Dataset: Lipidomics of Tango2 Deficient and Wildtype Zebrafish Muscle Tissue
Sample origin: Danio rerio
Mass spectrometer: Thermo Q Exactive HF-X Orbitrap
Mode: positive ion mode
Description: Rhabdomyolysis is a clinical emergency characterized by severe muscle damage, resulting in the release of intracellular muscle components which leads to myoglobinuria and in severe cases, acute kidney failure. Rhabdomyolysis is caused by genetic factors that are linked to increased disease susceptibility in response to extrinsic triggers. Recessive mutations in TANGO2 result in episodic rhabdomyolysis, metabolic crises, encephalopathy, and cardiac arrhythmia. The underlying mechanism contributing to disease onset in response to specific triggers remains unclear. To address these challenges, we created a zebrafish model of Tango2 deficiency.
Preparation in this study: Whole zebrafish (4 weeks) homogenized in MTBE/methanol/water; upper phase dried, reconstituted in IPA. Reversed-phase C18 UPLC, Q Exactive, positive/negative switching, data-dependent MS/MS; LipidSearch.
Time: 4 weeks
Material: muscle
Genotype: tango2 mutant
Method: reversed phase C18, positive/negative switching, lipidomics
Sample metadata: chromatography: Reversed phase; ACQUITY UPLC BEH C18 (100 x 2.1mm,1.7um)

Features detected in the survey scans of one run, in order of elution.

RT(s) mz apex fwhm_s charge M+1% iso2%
909 561.5243 1.6e7 7 1 38 -
909 947.8036 1.5e7 11 - - -
909 571.4723 1.5e7 16 1 34 -
909 1722.5585 1.4e7 9 - - -
909 1054.8796 1.3e7 24 1 63 -
909 1696.5406 1.1e7 13 - - -
909 707.5977 7.6e6 7 - - -
909 945.7838 7.2e6 9 - - -
909 667.6146 6.3e6 9 - - -
909 667.5654 5.9e6 7 - - -
910 645.5815 2.2e7 11 - - -
910 641.5502 2.1e7 8 1 60 -
910 643.5660 1.6e7 11 1 64 -
910 559.5092 1.2e7 5 1 38 -
910 832.7776 8.6e6 9 - - -
910 535.5096 7.9e6 7 - - -
910 1031.8814 7.4e6 9 - - -
912 990.8486 4.8e7 12 1 62 -
912 908.7740 4.4e7 19 - - -
912 1748.5724 1.4e7 8 - - -
912 923.7458 1.3e7 17 1 79 -
912 1774.5852 8.1e6 12 - - -
913 881.7575 7.4e7 16 1 67 -
913 1761.5858 4.0e7 11 1 120 72
913 1787.6028 2.0e7 5 1 95 57
913 932.8290 9.1e6 9 1 67 -
913 340.2929 5.6e6 32 - - -
914 897.7311 1.6e7 12 - - -
914 841.7653 1.3e7 15 1 64 -
914 265.2527 8.6e6 15 - - -
916 885.7907 8.4e7 19 - - -
916 859.7748 8.3e7 11 - - -
916 1735.5713 5.3e7 11 1 129 77
916 867.7810 1.8e7 8 1 42 -
916 899.7404 5.6e6 8 - - -
917 1709.5537 5.6e7 8 1 125 80
917 855.7431 4.7e7 17 1 60 -
917 1683.5404 3.7e7 8 1 123 85
917 833.7588 2.6e7 8 - - -
917 871.7164 1.3e7 8 - - -
918 1657.5251 1.2e7 7 - - -
918 1659.5258 8.9e6 7 - - -
918 907.8243 7.3e6 19 - - -
920 1016.8649 1.5e7 20 1 90 -
920 898.7343 1.3e7 12 - - -
920 829.7265 8.8e6 21 1 51 -
920 263.2371 7.0e6 5 - - -
920 1673.5353 4.5e6 7 - - -
921 628.5382 3.3e7 13 - - -
921 1723.5739 2.0e7 11 1 126 87
921 1749.5868 2.0e7 8 1 126 86
921 1697.5530 1.1e7 11 1 145 84
921 949.7614 6.4e6 11 - - -
922 911.8059 7.7e7 12 - - -
922 655.5664 6.2e7 11 1 48 -
922 1712.5722 2.8e7 19 - - -
922 933.7869 2.4e7 13 1 72 -
922 1775.6030 1.4e7 8 1 107 61
922 983.8076 1.1e7 7 1 64 -
922 1663.5029 8.6e6 5 - - -
924 719.6343 6.6e7 8 1 59 12
924 1030.8802 6.3e7 13 1 80 -
924 961.8203 3.5e7 8 1 66 -
924 705.5824 1.6e7 8 1 48 -
924 1686.5564 1.4e7 11 1 55 -
924 677.5499 7.3e6 9 1 52 -
924 1661.5148 7.0e6 7 - - -
924 680.5695 6.8e6 13 - - -
924 261.2215 4.5e6 5 - - -
924 1068.8920 4.4e6 11 - - -
925 651.5354 3.9e7 9 1 53 -
925 369.3517 1.8e7 7 - - -
925 571.4720 1.5e7 19 1 41 -
925 843.7424 1.3e7 13 - - -
925 957.7887 8.7e6 8 1 68 -
925 813.6537 5.3e6 13 - - -
925 859.7158 5.3e6 8 - - -
925 1801.6159 5.1e6 8 1 128 -
925 1204.3402 5.0e6 13 - - -
925 816.6748 4.9e6 12 - - -
925 1013.8496 4.4e6 8 - - -
926 937.8213 5.2e7 19 - - -
926 597.4876 3.1e7 16 1 43 -
926 623.5046 1.9e7 19 - - -
926 987.8356 1.7e7 13 1 65 -
926 1764.5997 1.5e7 23 - - -
926 1055.8818 9.0e6 5 - - -
926 845.7468 7.9e6 20 - - -
926 855.7842 5.4e6 11 - - -
926 1009.8224 5.3e6 7 - - -
928 896.7726 7.9e7 15 - - -
928 895.7726 7.5e7 13 - - -
928 870.7579 6.7e7 15 1 39 -
928 1738.5879 3.1e7 20 - - -
928 1713.5744 1.7e7 15 - - -
928 681.5810 1.7e7 13 - - -
928 958.8482 1.3e7 13 - - -
928 912.7503 1.1e7 13 1 43 -
928 1056.8972 1.1e7 13 1 103 -
928 920.8300 9.5e6 9 - - -
928 545.4568 6.7e6 37 - - -
928 811.6393 6.1e6 12 1 66 -
928 509.4936 5.7e6 8 - - -
928 761.5869 4.1e6 11 - - -
929 869.7575 6.9e7 13 - - -
929 885.7327 1.7e7 12 1 67 30
929 568.5294 9.6e6 13 - - -
929 1743.5449 5.8e6 7 - - -
929 667.5650 5.4e6 8 - - -
929 1717.5310 4.7e6 8 - - -
930 537.5237 1.8e7 9 1 42 -
930 559.4720 1.2e7 15 1 35 -
930 1726.5807 9.0e6 20 1 94 -
930 972.8582 8.3e6 8 1 66 -
930 1002.8512 6.2e6 19 - - -
930 861.6576 5.7e6 7 - - -
930 1131.3165 5.1e6 16 - - -
930 1057.2975 4.7e6 11 1 74 -
930 808.7393 3.9e6 9 - - -
932 645.5815 6.3e7 9 1 40 -
932 921.7879 4.1e7 11 - - -
932 922.7874 3.9e7 15 - - -
932 615.5349 3.4e7 13 1 38 -
932 911.7469 2.3e7 11 - - -
932 669.5831 1.7e7 8 1 39 -
932 946.8468 1.4e7 9 1 53 -
932 985.8205 1.2e7 12 1 67 -
932 595.4721 1.1e7 13 1 37 -
932 937.7625 9.9e6 8 1 51 -
932 870.8634 8.5e6 7 - - -
932 1129.3182 8.2e6 19 - - -
932 682.5860 8.2e6 15 - - -
932 1058.9065 7.5e6 12 - - -
932 1042.8801 7.2e6 12 1 75 -
932 695.5964 6.4e6 15 - - -
932 893.7472 6.0e6 23 - - -
932 709.6100 5.1e6 11 - - -
932 975.7771 4.5e6 11 - - -
932 708.6009 4.4e6 12 - - -
933 925.8122 4.5e7 15 - - -
933 948.8055 3.2e7 9 - - -
933 947.8039 3.0e7 8 - - -
933 561.5241 2.4e7 9 1 39 -
933 959.8033 1.9e7 15 1 65 -
933 834.7931 1.7e7 9 1 58 -
933 976.8353 1.6e7 16 - - -
933 1080.8953 1.4e7 5 1 72 -
933 860.8111 1.4e7 12 1 67 -
933 547.4726 1.1e7 39 1 50 -
933 880.7445 8.7e6 19 - - -
933 1044.8982 8.4e6 12 1 76 -
933 806.5709 8.3e6 20 - - -
933 587.5402 7.7e6 12 1 58 -
933 853.7285 6.8e6 21 1 75 -
933 867.7345 5.7e6 9 - - -
933 820.7377 5.7e6 16 1 71 -
933 832.7399 5.6e6 23 - - -
933 1011.8332 4.8e6 8 - - -
933 549.5249 4.8e6 7 - - -
933 796.7389 4.1e6 8 - - -
934 563.5398 2.3e7 15 1 48 -
934 535.5089 1.8e7 8 - - -
934 561.4887 1.5e7 20 - - -
934 975.8368 1.4e7 11 - - -
934 1319.2368 1.1e7 5 - - -
934 1019.9500 1.0e7 5 - - -
934 663.4538 9.1e6 122 1 57 -
934 585.4874 8.0e6 12 1 54 -
934 589.5540 7.1e6 9 1 47 -
934 523.5085 6.7e6 12 - - -
934 559.5092 6.3e6 7 - - -
934 808.7753 5.6e6 11 - - -
934 650.5224 5.1e6 16 - - -
934 566.5600 4.5e6 5 - - -
934 642.5563 3.8e6 8 - - -
934 999.8288 3.7e6 7 - - -
936 621.5816 7.9e7 11 1 43 11
936 935.8038 4.9e7 21 - - -
936 951.8280 2.2e7 23 - - -
936 673.6130 2.1e7 13 - - -
936 671.5979 1.6e7 11 1 52 -
936 693.5820 1.3e7 8 1 50 -
936 971.8714 1.2e7 16 - - -
936 973.8176 9.8e6 9 1 85 -
936 997.8184 9.6e6 8 - - -
936 551.5394 8.4e6 8 1 58 -
936 1778.6163 7.4e6 13 - - -
936 1804.6354 5.7e6 8 - - -
936 866.7221 5.4e6 13 - - -
936 971.8009 5.4e6 7 1 97 -
936 903.7402 5.3e6 7 - - -
936 782.5694 4.4e6 13 - - -
936 823.7964 3.8e6 5 - - -
937 1018.8815 5.6e7 13 1 83 -
937 894.8170 1.9e7 5 1 52 -
937 1781.6311 8.2e6 17 - - -
937 367.3208 3.9e6 13 - - -
938 887.8065 5.4e7 9 - - -
938 925.7624 3.2e7 12 1 65 27
938 961.8629 1.1e7 11 - - -
